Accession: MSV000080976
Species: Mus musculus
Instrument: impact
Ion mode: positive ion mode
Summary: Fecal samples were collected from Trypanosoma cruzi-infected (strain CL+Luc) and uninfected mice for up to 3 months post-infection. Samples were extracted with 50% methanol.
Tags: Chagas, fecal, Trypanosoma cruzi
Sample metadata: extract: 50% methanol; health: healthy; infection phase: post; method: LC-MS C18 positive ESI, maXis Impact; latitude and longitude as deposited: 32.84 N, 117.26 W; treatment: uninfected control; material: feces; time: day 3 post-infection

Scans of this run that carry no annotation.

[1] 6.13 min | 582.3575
peak 146.0643 / 1000
peak 147.0641 / 121
peak 147.1235 / 39
peak 159.1221 / 50
peak 161.1372 / 54
peak 162.0592 / 72
peak 174.0589 / 627
peak 175.0629 / 123
peak 190.0545 / 45
peak 192.0695 / 729
peak 193.0729 / 114
peak 208.0663 / 51
peak 337.2544 / 39
peak 355.2649 / 119
peak 357.2827 / 36
peak 483.3417 / 52
peak 579.3558 / 94
peak 580.3179 / 36

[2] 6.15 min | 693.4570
peak 131.0757 / 50
peak 132.0774 / 54
peak 383.2191 / 50
peak 621.4198 / 1000
peak 622.4241 / 333
peak 623.4259 / 70

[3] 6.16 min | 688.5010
peak 103.0811 / 143
peak 117.0952 / 74
peak 131.0751 / 1000
peak 132.0779 / 62
peak 175.1371 / 59
peak 189.1168 / 110
peak 247.1610 / 56
peak 335.2225 / 41
peak 621.4221 / 234

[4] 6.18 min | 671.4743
peak 103.0805 / 220
peak 117.0959 / 150
peak 131.0747 / 1000
peak 132.0768 / 65
peak 175.1380 / 34
peak 189.1158 / 62
peak 247.1681 / 33
peak 277.2230 / 83
peak 295.2317 / 32
peak 335.2223 / 35
peak 357.2792 / 198
peak 358.2860 / 61
peak 359.2163 / 38
peak 361.2399 / 42
peak 668.4769 / 50
peak 669.4397 / 35
peak 669.4877 / 69

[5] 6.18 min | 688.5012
peak 103.0801 / 214
peak 117.0956 / 69
peak 131.0748 / 1000
peak 132.0800 / 64
peak 135.1205 / 31
peak 175.1392 / 61
peak 189.1153 / 186
peak 209.1566 / 37
peak 247.1573 / 70
peak 277.2204 / 42
peak 295.2266 / 39
peak 305.2013 / 39
peak 357.2806 / 190
peak 358.2861 / 41
peak 363.2409 / 36
peak 379.2468 / 31
peak 621.4207 / 326

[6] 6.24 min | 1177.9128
peak 339.2712 / 49
peak 357.2815 / 1000
peak 358.2848 / 248
peak 359.2884 / 31
peak 375.2920 / 182
peak 376.2957 / 45
peak 785.5941 / 128
peak 786.5978 / 68

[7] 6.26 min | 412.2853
peak 95.0902 / 131
peak 105.0743 / 113
peak 107.0904 / 203
peak 109.1069 / 168
peak 119.0881 / 113
peak 121.1049 / 128
peak 135.1205 / 184
peak 147.1220 / 238
peak 149.1378 / 171
peak 159.1217 / 160
peak 161.1350 / 174
peak 173.1344 / 106
peak 201.1673 / 116
peak 215.1810 / 164
peak 247.1750 / 160
peak 357.2801 / 1000
peak 358.2821 / 188
peak 397.3073 / 106

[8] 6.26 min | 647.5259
peak 95.0902 / 56
peak 109.1067 / 64
peak 123.1215 / 46
peak 135.1219 / 31
peak 137.1369 / 38
peak 147.1211 / 34
peak 161.1374 / 33
peak 243.2134 / 44
peak 261.2244 / 187
peak 262.2280 / 39
peak 279.2351 / 1000
peak 280.2384 / 221
peak 297.2450 / 272
peak 298.2489 / 67
peak 315.2534 / 35

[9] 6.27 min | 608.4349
peak 86.1015 / 85
peak 109.1049 / 116
peak 132.1074 / 74
peak 135.1213 / 68
peak 165.0950 / 583
peak 166.0992 / 81
peak 269.0378 / 75
peak 357.2812 / 1000
peak 358.2840 / 268
peak 429.2393 / 78
peak 431.2503 / 176
peak 432.2621 / 75
peak 447.2413 / 108
peak 449.2613 / 420
peak 450.2644 / 90
peak 467.2719 / 234
peak 468.2744 / 113
peak 605.3780 / 128

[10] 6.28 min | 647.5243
peak 81.0755 / 32
peak 95.0914 / 70
peak 109.1065 / 68
peak 123.1208 / 57
peak 135.1211 / 47
peak 137.1371 / 38
peak 161.1366 / 45
peak 243.2140 / 73
peak 261.2247 / 247
peak 262.2284 / 44
peak 279.2350 / 1000
peak 280.2385 / 241
peak 297.2455 / 258
peak 298.2490 / 60

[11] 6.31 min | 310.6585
peak 95.0901 / 100
peak 105.0753 / 147
peak 123.0486 / 116
peak 145.1056 / 116
peak 147.1226 / 151
peak 159.1214 / 105
peak 185.1368 / 104
peak 202.0219 / 165
peak 204.0371 / 141
peak 220.0317 / 191
peak 222.0479 / 215
peak 230.0130 / 176
peak 238.0435 / 414
peak 240.0594 / 206
peak 248.0263 / 514
peak 266.0366 / 1000
peak 284.0472 / 163
peak 293.2129 / 150

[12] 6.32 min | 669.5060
peak 103.0801 / 82
peak 109.1055 / 91
peak 131.0739 / 213
peak 146.0628 / 96
peak 161.1320 / 73
peak 174.0586 / 91
peak 175.1360 / 101
peak 184.0784 / 187
peak 189.1198 / 99
peak 192.0696 / 190
peak 295.2423 / 78
peak 337.2373 / 107
peak 357.2811 / 275
peak 383.2435 / 147
peak 620.2867 / 160
peak 621.2963 / 120
peak 667.4738 / 1000

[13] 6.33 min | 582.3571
peak 146.0646 / 1000
peak 147.0676 / 112
peak 174.0593 / 604
peak 175.0632 / 65
peak 192.0698 / 760
peak 193.0728 / 99
peak 245.1579 / 51
peak 355.2659 / 676
peak 356.2696 / 187

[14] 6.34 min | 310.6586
peak 95.0916 / 135
peak 105.0748 / 129
peak 123.0487 / 106
peak 145.1055 / 109
peak 159.1217 / 148
peak 185.1381 / 128
peak 199.1537 / 106
peak 202.0221 / 106
peak 204.0343 / 114
peak 220.0308 / 252
peak 222.0462 / 135
peak 230.0179 / 158
peak 238.0423 / 442
peak 240.0579 / 304
peak 248.0253 / 463
peak 266.0374 / 1000
peak 267.0434 / 130
peak 284.0448 / 199

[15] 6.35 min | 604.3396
peak 146.0623 / 34
peak 165.0942 / 44
peak 174.0594 / 38
peak 192.0683 / 30
peak 214.0514 / 1000
peak 215.0550 / 131
peak 413.2679 / 473
peak 414.2691 / 107
peak 431.2762 / 68
peak 601.3298 / 32

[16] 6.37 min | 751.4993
peak 131.0756 / 236
peak 679.4614 / 1000
peak 680.4620 / 385

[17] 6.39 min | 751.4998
peak 131.0749 / 275
peak 679.4607 / 1000
peak 680.4658 / 446
peak 681.4719 / 100

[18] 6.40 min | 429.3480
peak 107.0911 / 141
peak 109.1061 / 156
peak 133.1058 / 180
peak 145.1059 / 301
peak 147.1209 / 232
peak 157.1058 / 131
peak 159.1210 / 265
peak 161.1365 / 133
peak 173.1345 / 146
peak 187.1522 / 157
peak 199.1531 / 162
peak 201.1673 / 138
peak 213.1675 / 199
peak 227.1831 / 176
peak 255.2142 / 244
peak 303.2316 / 155
peak 411.3273 / 1000
peak 412.3315 / 302

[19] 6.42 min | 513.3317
peak 133.1068 / 34
peak 147.1228 / 34
peak 165.0956 / 91
peak 184.0786 / 46
peak 329.1751 / 33
peak 413.2324 / 65
peak 493.2941 / 214
peak 494.2980 / 46
peak 495.3272 / 30
peak 510.3014 / 72
peak 511.3048 / 1000

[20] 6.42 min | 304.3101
peak 91.0601 / 1000
peak 92.0632 / 78
peak 212.2419 / 958
peak 213.2448 / 91

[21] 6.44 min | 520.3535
peak 86.1021 / 54
peak 104.1120 / 241
peak 125.0044 / 68
peak 184.0774 / 1000
peak 185.0809 / 63
peak 258.1137 / 31
peak 502.3310 / 33

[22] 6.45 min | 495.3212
peak 149.0997 / 73
peak 165.0948 / 492
peak 166.0968 / 88
peak 179.0735 / 172
peak 184.0766 / 149
peak 191.1074 / 130
peak 203.1081 / 115
peak 222.1301 / 144
peak 258.1178 / 118
peak 327.1967 / 737
peak 328.1993 / 214
peak 355.1888 / 317
peak 356.1913 / 106
peak 411.2538 / 1000
peak 412.2562 / 283
peak 477.3019 / 136
peak 478.2929 / 78
peak 493.3004 / 77

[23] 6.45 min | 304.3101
peak 91.0600 / 918
peak 92.0630 / 82
peak 93.0751 / 31
peak 105.0729 / 56
peak 109.1063 / 37
peak 131.0072 / 38
peak 135.1200 / 34
peak 147.1194 / 32
peak 212.2412 / 1000
peak 213.2430 / 152
peak 254.2859 / 64
peak 255.2945 / 38
peak 284.2972 / 54

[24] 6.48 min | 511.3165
peak 95.0917 / 192
peak 105.0771 / 104
peak 107.0880 / 120
peak 135.1191 / 105
peak 147.1212 / 109
peak 149.1381 / 124
peak 165.0936 / 463
peak 184.0783 / 136
peak 203.1074 / 140
peak 275.1661 / 108
peak 337.2779 / 130
peak 341.1742 / 135
peak 369.2080 / 488
peak 395.2612 / 138
peak 493.2941 / 898
peak 494.3031 / 243
peak 495.3013 / 156
peak 509.2896 / 1000

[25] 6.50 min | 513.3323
peak 131.0756 / 36
peak 493.2944 / 72
peak 511.3047 / 1000

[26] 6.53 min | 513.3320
peak 131.0757 / 60
peak 327.1960 / 53
peak 493.2982 / 77
peak 494.2951 / 31
peak 511.3050 / 1000

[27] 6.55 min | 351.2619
peak 95.0549 / 45
peak 95.0920 / 36
peak 123.0485 / 1000
peak 124.0513 / 62
peak 137.0643 / 67
peak 151.0810 / 32
peak 163.0840 / 37
peak 179.0372 / 77
peak 196.0638 / 44
peak 214.0741 / 32
peak 274.0974 / 38
peak 305.2514 / 58
peak 325.2075 / 31
peak 333.2449 / 159
peak 334.2449 / 38
peak 349.2388 / 156

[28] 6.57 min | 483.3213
peak 121.1075 / 56
peak 131.0699 / 60
peak 147.1238 / 85
peak 161.1367 / 63
peak 177.0555 / 58
peak 308.2981 / 1000
peak 309.2996 / 421
peak 310.3024 / 59
peak 333.2447 / 215
peak 334.2425 / 58
peak 411.3277 / 78
peak 442.2331 / 54
peak 446.2896 / 86
peak 463.2809 / 58
peak 481.2947 / 255

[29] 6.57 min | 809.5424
peak 131.0752 / 507
peak 132.0784 / 234
peak 483.3072 / 268
peak 737.5024 / 1000
peak 738.5087 / 229

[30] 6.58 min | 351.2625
peak 123.0488 / 1000
peak 124.0506 / 97
peak 137.0635 / 48
peak 149.0641 / 42
peak 163.0784 / 32
peak 305.2527 / 101
peak 333.2462 / 139
peak 349.2365 / 40

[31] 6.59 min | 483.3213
peak 119.0921 / 50
peak 121.1068 / 74
peak 135.1190 / 49
peak 145.1023 / 57
peak 147.1210 / 81
peak 165.0949 / 81
peak 175.1525 / 49
peak 308.2988 / 1000
peak 309.3026 / 339
peak 310.2984 / 62
peak 320.1997 / 56
peak 333.2430 / 330
peak 411.3269 / 50
peak 423.3243 / 94
peak 441.3363 / 136
peak 446.2889 / 52
peak 481.2973 / 263

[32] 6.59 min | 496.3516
peak 104.1117 / 238
peak 125.0048 / 63
peak 184.0773 / 1000
peak 185.0824 / 62
peak 258.1132 / 37
peak 313.2763 / 60
peak 478.3291 / 44

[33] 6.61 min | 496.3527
peak 86.1015 / 48
peak 104.1119 / 222
peak 125.0049 / 60
peak 184.0775 / 1000
peak 185.0802 / 66
peak 313.2770 / 52
peak 478.3284 / 45

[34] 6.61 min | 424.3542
peak 85.0339 / 1000
peak 86.0386 / 94
peak 95.0922 / 148
peak 105.0747 / 100
peak 123.1230 / 129
peak 133.1092 / 126
peak 144.1073 / 274
peak 145.1084 / 166
peak 147.0861 / 98
peak 147.1210 / 202
peak 151.0803 / 437
peak 163.1508 / 96
peak 165.0969 / 179
peak 173.1360 / 117
peak 189.1674 / 211
peak 191.1093 / 234
peak 335.1921 / 243
peak 353.2015 / 206

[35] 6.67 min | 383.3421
peak 95.0909 / 362
peak 105.0760 / 271
peak 107.0907 / 394
peak 121.1062 / 296
peak 131.0900 / 406
peak 133.1057 / 586
peak 135.1217 / 356
peak 145.1062 / 918
peak 147.1217 / 632
peak 149.1358 / 288
peak 157.1055 / 1000
peak 159.1205 / 734
peak 161.1376 / 402
peak 173.1367 / 377
peak 185.1381 / 259
peak 213.1671 / 308
peak 281.2302 / 269
peak 365.3233 / 574

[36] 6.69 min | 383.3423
peak 81.0761 / 581
peak 93.0752 / 333
peak 95.0905 / 321
peak 105.0750 / 408
peak 107.0905 / 403
peak 109.1065 / 470
peak 121.1065 / 272
peak 131.0901 / 371
peak 133.1058 / 780
peak 135.1215 / 298
peak 145.1058 / 878
peak 147.1218 / 652
peak 157.1059 / 1000
peak 159.1207 / 927
peak 161.1372 / 348
peak 185.1369 / 297
peak 213.1675 / 266
peak 365.3229 / 415

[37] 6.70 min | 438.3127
peak 105.0772 / 50
peak 107.0919 / 50
peak 109.1063 / 50
peak 121.1057 / 78
peak 123.1219 / 76
peak 131.0907 / 58
peak 147.1224 / 70
peak 149.1366 / 48
peak 151.0823 / 63
peak 159.0811 / 49
peak 165.0951 / 214
peak 201.1347 / 48
peak 231.1399 / 54
peak 266.2873 / 1000
peak 267.2927 / 177
peak 284.2988 / 203
peak 285.2969 / 62
peak 364.2645 / 94

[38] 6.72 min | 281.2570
peak 67.0606 / 317
peak 69.0761 / 303
peak 79.0597 / 264
peak 81.0765 / 664
peak 83.0911 / 465
peak 93.0748 / 422
peak 95.0904 / 1000
peak 97.1058 / 328
peak 105.0746 / 275
peak 107.0907 / 516
peak 109.1065 / 610
peak 119.0900 / 415
peak 121.1058 / 454
peak 123.1202 / 266
peak 133.1041 / 344
peak 135.1214 / 630
peak 147.1213 / 505
peak 149.1369 / 248

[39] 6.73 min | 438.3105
peak 109.1072 / 52
peak 131.0044 / 51
peak 133.1041 / 39
peak 140.0728 / 110
peak 143.0038 / 44
peak 149.0978 / 37
peak 155.0148 / 84
peak 163.0095 / 40
peak 165.0958 / 146
peak 173.0149 / 82
peak 174.9937 / 65
peak 176.9951 / 39
peak 189.0092 / 67
peak 266.2877 / 1000
peak 267.2916 / 213
peak 284.2973 / 179
peak 337.2006 / 51
peak 364.2591 / 43

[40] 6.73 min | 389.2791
peak 105.0746 / 75
peak 109.1057 / 68
peak 121.1077 / 100
peak 123.1233 / 64
peak 137.1026 / 57
peak 149.1028 / 71
peak 151.0767 / 97
peak 163.1140 / 68
peak 165.0957 / 1000
peak 166.1019 / 71
peak 177.0939 / 130
peak 179.1096 / 82
peak 189.1303 / 78
peak 191.1097 / 98
peak 201.1307 / 58
peak 203.1124 / 135
peak 205.1266 / 209
peak 371.2595 / 92

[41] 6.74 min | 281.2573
peak 69.0756 / 208
peak 81.0756 / 756
peak 83.0915 / 512
peak 91.0593 / 250
peak 93.0755 / 421
peak 95.0910 / 1000
peak 97.1060 / 426
peak 105.0750 / 391
peak 107.0907 / 430
peak 109.1062 / 553
peak 119.0905 / 425
peak 121.1059 / 474
peak 133.1057 / 531
peak 135.1218 / 311
peak 147.1219 / 384
peak 149.1375 / 216
peak 161.1366 / 265
peak 175.1528 / 216

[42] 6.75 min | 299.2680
peak 69.0766 / 271
peak 81.0757 / 728
peak 83.0913 / 479
peak 93.0751 / 456
peak 95.0906 / 1000
peak 97.1061 / 428
peak 105.0747 / 255
peak 107.0906 / 434
peak 109.1062 / 662
peak 119.0899 / 369
peak 121.1056 / 555
peak 123.1212 / 297
peak 133.1058 / 557
peak 135.1216 / 371
peak 147.1209 / 357
peak 149.1371 / 312
peak 161.1369 / 258
peak 163.1520 / 255

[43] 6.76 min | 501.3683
peak 131.0747 / 112
peak 187.0407 / 58
peak 337.2728 / 134
peak 498.3537 / 60
peak 499.2677 / 54
peak 499.3764 / 1000

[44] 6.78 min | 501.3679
peak 117.0959 / 40
peak 131.0738 / 88
peak 151.0779 / 45
peak 191.1063 / 38
peak 337.2721 / 56
peak 338.2805 / 46
peak 443.2597 / 69
peak 469.3697 / 57
peak 483.3429 / 47
peak 498.3680 / 94
peak 499.3786 / 1000

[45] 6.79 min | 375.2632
peak 95.0917 / 33
peak 123.0855 / 51
peak 150.0709 / 37
peak 151.0797 / 1000
peak 152.0837 / 124
peak 163.0790 / 30
peak 177.0948 / 67
peak 189.0944 / 35
peak 191.1112 / 183
peak 205.1269 / 51

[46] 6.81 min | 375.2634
peak 95.0916 / 55
peak 123.0498 / 30
peak 123.0849 / 74
peak 137.0636 / 30
peak 149.0627 / 43
peak 151.0798 / 1000
peak 152.0837 / 122
peak 163.0817 / 41
peak 165.0934 / 42
peak 177.0939 / 55
peak 191.1104 / 273
peak 192.1131 / 38
peak 203.1129 / 42
peak 205.1253 / 62

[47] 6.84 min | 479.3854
peak 95.0905 / 138
peak 104.1115 / 163
peak 109.1053 / 94
peak 123.1204 / 88
peak 125.0033 / 92
peak 137.1391 / 100
peak 149.1017 / 163
peak 165.0955 / 1000
peak 166.0977 / 106
peak 184.0782 / 263
peak 189.1310 / 79
peak 191.1107 / 205
peak 203.1117 / 120
peak 205.1264 / 341
peak 217.1259 / 86
peak 219.1412 / 119
peak 231.1425 / 172
peak 425.3440 / 192

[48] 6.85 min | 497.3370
peak 495.3105 / 1000

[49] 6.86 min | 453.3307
peak 81.0779 / 105
peak 107.0919 / 172
peak 109.1076 / 190
peak 115.0413 / 840
peak 135.1217 / 170
peak 137.0648 / 1000
peak 137.1368 / 103
peak 138.0684 / 152
peak 147.1209 / 103
peak 149.1384 / 109
peak 151.0791 / 92
peak 161.1352 / 117
peak 163.0770 / 190
peak 165.0967 / 409
peak 175.1170 / 105
peak 177.0976 / 137
peak 361.2738 / 280
peak 362.2780 / 91

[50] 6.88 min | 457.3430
peak 95.0926 / 192
peak 121.1050 / 129
peak 135.1217 / 325
peak 147.1209 / 168
peak 149.1374 / 217
peak 151.0788 / 242
peak 153.1317 / 146
peak 161.1351 / 135
peak 165.0959 / 1000
peak 166.0983 / 118
peak 167.0754 / 189
peak 191.1093 / 198
peak 203.1116 / 137
peak 205.1245 / 184
peak 217.1271 / 123
peak 231.1440 / 123
peak 454.3211 / 478
peak 455.2806 / 355

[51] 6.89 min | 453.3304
peak 105.0739 / 137
peak 107.0905 / 212
peak 115.0424 / 573
peak 119.0926 / 94
peak 135.1211 / 290
peak 137.0649 / 338
peak 137.1028 / 148
peak 143.0943 / 116
peak 149.1024 / 109
peak 151.0795 / 367
peak 165.0955 / 1000
peak 177.0959 / 235
peak 189.0845 / 94
peak 191.1120 / 206
peak 205.1277 / 271
peak 215.1171 / 123
peak 215.1488 / 129
peak 317.2411 / 135

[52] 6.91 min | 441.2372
peak 93.0762 / 110
peak 95.0894 / 132
peak 121.1054 / 152
peak 133.1066 / 229
peak 135.1219 / 303
peak 144.0875 / 97
peak 147.1232 / 145
peak 149.1382 / 113
peak 151.0814 / 301
peak 163.1175 / 135
peak 165.0948 / 1000
peak 166.1006 / 127
peak 189.0941 / 162
peak 191.1115 / 155
peak 203.1125 / 104
peak 204.1184 / 121
peak 205.1261 / 301
peak 439.2966 / 113

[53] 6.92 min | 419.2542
peak 95.0906 / 71
peak 123.1211 / 87
peak 151.0789 / 65
peak 151.1163 / 80
peak 154.0675 / 88
peak 169.0922 / 86
peak 181.0906 / 82
peak 182.0601 / 69
peak 189.0946 / 67
peak 191.0749 / 64
peak 195.1063 / 101
peak 197.0850 / 1000
peak 198.0885 / 92
peak 219.1054 / 76
peak 231.1053 / 163
peak 232.1100 / 65
peak 235.1005 / 109
peak 237.1143 / 80

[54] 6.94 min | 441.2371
peak 81.0750 / 89
peak 95.0912 / 92
peak 109.1046 / 217
peak 121.1051 / 178
peak 133.1039 / 110
peak 137.1013 / 115
peak 143.0886 / 99
peak 147.1228 / 90
peak 149.0989 / 85
peak 161.1364 / 145
peak 165.0961 / 1000
peak 166.0983 / 222
peak 177.0937 / 88
peak 191.1094 / 119
peak 203.1110 / 145
peak 205.1261 / 218
peak 231.1430 / 130
peak 383.1859 / 131

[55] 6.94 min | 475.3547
peak 81.0753 / 48
peak 107.0910 / 50
peak 109.1056 / 103
peak 119.0905 / 59
peak 121.1048 / 60
peak 123.1217 / 71
peak 133.1046 / 55
peak 135.1204 / 88
peak 139.0794 / 61
peak 165.0954 / 1000
peak 166.0978 / 157
peak 177.0944 / 101
peak 191.1106 / 108
peak 203.1109 / 125
peak 205.1256 / 208
peak 216.1179 / 48
peak 231.1411 / 154
peak 232.1447 / 72

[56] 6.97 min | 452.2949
peak 81.0763 / 65
peak 95.0886 / 136
peak 105.0757 / 107
peak 107.0870 / 102
peak 109.1060 / 130
peak 120.0150 / 183
peak 121.0020 / 103
peak 121.1063 / 83
peak 123.1199 / 62
peak 134.0298 / 57
peak 135.1206 / 99
peak 137.1370 / 74
peak 138.0262 / 233
peak 149.1371 / 110
peak 151.0437 / 77
peak 162.0265 / 1000
peak 163.0304 / 58
peak 165.0969 / 124

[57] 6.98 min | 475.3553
peak 81.0757 / 64
peak 95.0917 / 83
peak 109.1073 / 79
peak 121.1064 / 65
peak 123.1230 / 71
peak 133.1076 / 63
peak 135.1214 / 72
peak 139.0287 / 147
peak 165.0949 / 1000
peak 166.0986 / 78
peak 177.0950 / 70
peak 179.1110 / 70
peak 191.1104 / 72
peak 201.0083 / 141
peak 203.1093 / 101
peak 205.1264 / 206
peak 217.1252 / 77
peak 231.1418 / 91

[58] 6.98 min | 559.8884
peak 103.0792 / 261
peak 117.0950 / 281
peak 131.0751 / 1000
peak 140.0739 / 115
peak 175.1363 / 131
peak 194.1084 / 115
peak 230.1217 / 267
peak 259.1425 / 111
peak 353.2541 / 187
peak 371.2643 / 164
peak 461.2845 / 107
peak 526.3445 / 556
peak 526.8572 / 118
peak 527.3380 / 157
peak 557.2805 / 185

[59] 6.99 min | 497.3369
peak 93.0756 / 42
peak 95.0909 / 49
peak 131.0737 / 73
peak 165.0955 / 473
peak 166.0990 / 94
peak 191.1094 / 59
peak 203.1124 / 70
peak 205.1254 / 113
peak 315.1956 / 47
peak 411.2523 / 43
peak 423.2500 / 45
peak 441.3389 / 101
peak 442.3404 / 48
peak 460.2974 / 51
peak 463.2758 / 37
peak 479.3177 / 45
peak 494.3008 / 55
peak 495.3119 / 1000

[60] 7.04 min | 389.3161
peak 95.0904 / 152
peak 107.0915 / 153
peak 121.1054 / 157
peak 133.1061 / 196
peak 135.1208 / 196
peak 137.0988 / 135
peak 147.1205 / 231
peak 149.1378 / 147
peak 159.1225 / 144
peak 161.1380 / 168
peak 165.0952 / 1000
peak 215.1835 / 155
peak 223.0692 / 115
peak 225.0458 / 231
peak 229.1995 / 118
peak 261.1895 / 127
peak 299.0635 / 123
peak 371.2978 / 383

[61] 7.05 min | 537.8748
peak 103.0445 / 795
peak 103.0792 / 583
peak 117.0947 / 852
peak 132.1078 / 1000
peak 137.1105 / 383
peak 147.1207 / 391
peak 175.1358 / 569
peak 184.0779 / 509
peak 361.1935 / 378
peak 419.2262 / 391
peak 477.2578 / 387
peak 504.3203 / 352
peak 511.3370 / 339
peak 511.8441 / 426
peak 535.3116 / 448
peak 536.3224 / 474

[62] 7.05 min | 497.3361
peak 87.0505 / 71
peak 117.0969 / 59
peak 124.0429 / 344
peak 165.0944 / 103
peak 175.1404 / 53
peak 243.1001 / 53
peak 355.1907 / 54
peak 433.2623 / 64
peak 434.2656 / 53
peak 451.2807 / 65
peak 460.3026 / 192
peak 495.3094 / 1000

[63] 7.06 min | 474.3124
peak 93.0745 / 113
peak 107.0917 / 147
peak 117.0951 / 163
peak 119.0915 / 166
peak 121.1053 / 118
peak 131.0757 / 181
peak 151.0775 / 174
peak 165.0948 / 1000
peak 166.0998 / 186
peak 181.0840 / 146
peak 201.0999 / 190
peak 203.1501 / 128
peak 205.1252 / 264
peak 246.0308 / 130
peak 438.2903 / 692
peak 438.7871 / 457
peak 471.3029 / 130

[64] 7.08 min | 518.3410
peak 59.0577 / 363
peak 87.0497 / 367
peak 103.0463 / 560
peak 119.0885 / 314
peak 131.0753 / 461
peak 175.1367 / 800
peak 313.1956 / 310
peak 491.2867 / 384
peak 515.2665 / 755
peak 515.3652 / 1000
peak 516.3480 / 560

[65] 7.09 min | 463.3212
peak 95.0907 / 38
peak 119.0898 / 40
peak 121.1044 / 30
peak 123.0838 / 33
peak 123.1202 / 33
peak 131.0759 / 84
peak 137.1374 / 43
peak 151.0796 / 1000
peak 152.0842 / 121
peak 165.0953 / 130
peak 177.0939 / 52
peak 191.1112 / 109
peak 203.1106 / 33
peak 205.1274 / 65
peak 461.2650 / 37

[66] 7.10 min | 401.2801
peak 121.1040 / 37
peak 123.0848 / 39
peak 135.1214 / 87
peak 149.1370 / 55
peak 151.0795 / 1000
peak 152.0838 / 128
peak 177.0940 / 59
peak 189.0934 / 43
peak 191.1115 / 232
peak 192.1133 / 40
peak 195.1412 / 33
peak 205.1251 / 62

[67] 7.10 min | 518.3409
peak 117.0949 / 487
peak 371.2448 / 535
peak 375.2139 / 821
peak 482.3181 / 443
peak 491.2805 / 416
peak 515.3315 / 1000
peak 516.2659 / 513
peak 516.3356 / 1000

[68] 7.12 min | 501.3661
peak 107.0912 / 43
peak 124.0466 / 55
peak 498.3298 / 106
peak 499.3415 / 1000
peak 499.3732 / 711

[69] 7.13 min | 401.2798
peak 95.0895 / 38
peak 107.0906 / 39
peak 119.0900 / 38
peak 123.0843 / 50
peak 135.1229 / 43
peak 151.0796 / 1000
peak 152.0835 / 126
peak 177.0947 / 96
peak 189.0943 / 46
peak 191.1106 / 320
peak 192.1131 / 39
peak 205.1271 / 126

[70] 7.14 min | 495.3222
peak 116.0759 / 391
peak 117.0949 / 215
peak 119.0904 / 212
peak 124.0452 / 253
peak 155.0144 / 455
peak 156.0196 / 240
peak 163.1544 / 273
peak 165.0970 / 537
peak 184.0766 / 402
peak 233.1792 / 306
peak 467.3098 / 251
peak 477.2960 / 229
peak 493.2936 / 1000

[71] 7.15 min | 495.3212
peak 87.0497 / 226
peak 116.0735 / 306
peak 117.0959 / 272
peak 131.0889 / 221
peak 147.1225 / 430
peak 149.1371 / 241
peak 155.0173 / 458
peak 165.0976 / 455
peak 252.1375 / 218
peak 313.2047 / 232
peak 429.2834 / 335
peak 467.3106 / 392
peak 477.2932 / 370
peak 478.3094 / 229
peak 479.3518 / 235
peak 493.2999 / 1000

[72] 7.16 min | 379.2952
peak 95.0920 / 65
peak 120.0722 / 104
peak 123.0491 / 1000
peak 124.0520 / 85
peak 137.0641 / 95
peak 149.0691 / 49
peak 151.0803 / 74
peak 333.2779 / 104
peak 361.2740 / 157

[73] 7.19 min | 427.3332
peak 95.0903 / 47
peak 109.1069 / 34
peak 135.1214 / 56
peak 147.1191 / 30
peak 151.0797 / 1000
peak 152.0825 / 126
peak 165.0965 / 32
peak 177.0943 / 32
peak 191.1108 / 159
peak 205.1257 / 57
peak 339.2235 / 64
peak 357.2317 / 49

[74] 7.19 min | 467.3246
peak 151.0798 / 171
peak 152.0834 / 79
peak 165.0957 / 57
peak 317.2477 / 1000
peak 318.2483 / 184
peak 464.3091 / 40
peak 465.3014 / 109
